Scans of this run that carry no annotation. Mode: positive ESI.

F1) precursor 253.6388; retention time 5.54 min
mz[95.085]=0.10;
mz[107.084]=0.08;
mz[119.083]=0.10;
mz[121.100]=0.09;
mz[133.100]=0.10;
mz[147.115]=0.08;
mz[159.115]=0.14;
mz[161.131]=0.09;
mz[178.098]=0.18;
mz[187.104]=0.27;
mz[196.109]=0.31;
mz[204.107]=0.07;
mz[205.114]=0.09;
mz[206.112]=0.25;
mz[210.125]=0.10;
mz[215.115]=0.46;
mz[224.121]=1.00;
mz[233.125]=0.13

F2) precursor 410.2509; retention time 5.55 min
mz[119.083]=0.08;
mz[121.099]=0.08;
mz[133.100]=0.14;
mz[135.114]=0.08;
mz[145.098]=0.10;
mz[147.115]=0.13;
mz[159.116]=0.18;
mz[161.129]=0.08;
mz[173.129]=0.11;
mz[199.146]=0.12;
mz[213.161]=0.09;
mz[319.236]=0.12;
mz[337.248]=0.46;
mz[338.248]=0.14;
mz[355.257]=1.00;
mz[356.261]=0.26;
mz[373.267]=0.20;
mz[410.253]=0.13

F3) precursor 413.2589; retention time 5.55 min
mz[95.085]=0.17;
mz[119.084]=0.14;
mz[133.098]=0.24;
mz[147.116]=0.13;
mz[159.115]=0.19;
mz[161.129]=0.19;
mz[173.128]=0.12;
mz[213.163]=0.12;
mz[319.235]=0.13;
mz[337.247]=0.41;
mz[338.248]=0.25;
mz[355.257]=1.00;
mz[356.261]=0.42;
mz[373.273]=0.13;
mz[374.265]=0.11;
mz[410.257]=0.19;
mz[411.216]=0.43;
mz[411.265]=0.42

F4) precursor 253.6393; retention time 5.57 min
mz[95.084]=0.07;
mz[105.068]=0.12;
mz[107.084]=0.07;
mz[133.099]=0.09;
mz[145.099]=0.10;
mz[159.114]=0.16;
mz[161.130]=0.08;
mz[178.097]=0.14;
mz[187.104]=0.25;
mz[195.101]=0.09;
mz[196.109]=0.21;
mz[197.107]=0.09;
mz[205.114]=0.11;
mz[206.111]=0.19;
mz[210.122]=0.09;
mz[215.116]=0.51;
mz[224.121]=1.00;
mz[233.127]=0.15

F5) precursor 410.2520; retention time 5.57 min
mz[95.084]=0.07;
mz[109.100]=0.07;
mz[133.099]=0.07;
mz[145.099]=0.07;
mz[147.115]=0.11;
mz[159.115]=0.11;
mz[161.130]=0.08;
mz[173.130]=0.09;
mz[199.145]=0.09;
mz[213.161]=0.08;
mz[247.167]=0.07;
mz[319.239]=0.08;
mz[337.247]=0.51;
mz[338.250]=0.15;
mz[355.257]=1.00;
mz[356.260]=0.28;
mz[373.265]=0.16;
mz[410.251]=0.21

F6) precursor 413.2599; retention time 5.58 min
mz[105.070]=0.09;
mz[133.100]=0.11;
mz[145.100]=0.09;
mz[147.115]=0.14;
mz[159.115]=0.16;
mz[161.130]=0.11;
mz[173.130]=0.12;
mz[199.146]=0.14;
mz[213.161]=0.11;
mz[319.236]=0.11;
mz[337.247]=0.38;
mz[338.251]=0.18;
mz[355.257]=0.74;
mz[356.261]=0.34;
mz[373.266]=0.10;
mz[410.257]=0.10;
mz[411.216]=0.32;
mz[413.262]=1.00

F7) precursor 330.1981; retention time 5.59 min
mz[81.070]=0.04;
mz[93.068]=0.04;
mz[95.085]=0.06;
mz[105.032]=0.19;
mz[109.099]=0.04;
mz[121.099]=0.03;
mz[149.058]=0.63;
mz[149.132]=0.03;
mz[150.062]=0.04;
mz[175.108]=0.03;
mz[247.121]=0.04;
mz[265.125]=0.03;
mz[328.251]=0.03;
mz[330.198]=1.00

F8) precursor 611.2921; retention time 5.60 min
mz[197.076]=0.02;
mz[211.089]=0.05;
mz[213.108]=0.02;
mz[227.125]=0.04;
mz[279.132]=0.02;
mz[311.121]=0.02;
mz[355.259]=0.02;
mz[423.192]=0.18;
mz[424.194]=0.04;
mz[437.206]=0.09;
mz[438.211]=0.03;
mz[447.231]=0.02;
mz[557.256]=0.03;
mz[575.273]=0.02;
mz[608.336]=0.02;
mz[608.401]=0.02;
mz[609.318]=0.05;
mz[611.293]=1.00

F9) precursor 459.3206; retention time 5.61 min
mz[95.085]=0.02;
mz[107.083]=0.02;
mz[133.099]=0.02;
mz[137.044]=0.02;
mz[149.095]=0.02;
mz[159.116]=0.02;
mz[353.188]=0.02;
mz[429.224]=0.02;
mz[439.325]=0.07;
mz[440.324]=0.04;
mz[442.318]=0.02;
mz[444.269]=0.03;
mz[456.256]=0.02;
mz[456.307]=0.03;
mz[456.352]=0.02;
mz[457.255]=0.05;
mz[457.307]=0.16;
mz[459.322]=1.00

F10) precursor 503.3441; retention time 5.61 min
mz[81.070]=0.01;
mz[95.086]=0.02;
mz[133.099]=0.02;
mz[142.936]=0.01;
mz[145.103]=0.01;
mz[261.109]=0.02;
mz[263.076]=0.01;
mz[399.145]=0.04;
mz[417.151]=0.02;
mz[435.168]=0.02;
mz[485.310]=0.02;
mz[500.269]=0.02;
mz[500.301]=0.03;
mz[500.365]=0.03;
mz[501.186]=0.01;
mz[501.277]=0.10;
mz[501.323]=0.17;
mz[503.345]=1.00

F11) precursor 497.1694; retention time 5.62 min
mz[233.075]=0.29;
mz[234.078]=0.04;
mz[261.105]=0.02;
mz[305.096]=0.01;
mz[381.088]=0.28;
mz[382.091]=0.06;
mz[495.285]=0.01;
mz[495.315]=0.01;
mz[497.169]=1.00

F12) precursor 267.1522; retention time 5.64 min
mz[79.053]=0.08;
mz[81.069]=0.06;
mz[95.083]=0.11;
mz[105.066]=0.07;
mz[109.100]=0.06;
mz[119.084]=0.07;
mz[121.100]=0.09;
mz[133.097]=0.07;
mz[147.114]=0.06;
mz[187.026]=0.08;
mz[189.040]=0.06;
mz[191.059]=0.07;
mz[199.064]=0.06;
mz[209.049]=0.06;
mz[224.121]=0.11;
mz[249.142]=0.19;
mz[265.135]=0.11;
mz[267.152]=1.00

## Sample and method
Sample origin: Homo sapiens
Instrument: impact
This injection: material: Stool; method: C18 RP-UHPLC, positive mode, Bruker Maxis Impact
Dataset: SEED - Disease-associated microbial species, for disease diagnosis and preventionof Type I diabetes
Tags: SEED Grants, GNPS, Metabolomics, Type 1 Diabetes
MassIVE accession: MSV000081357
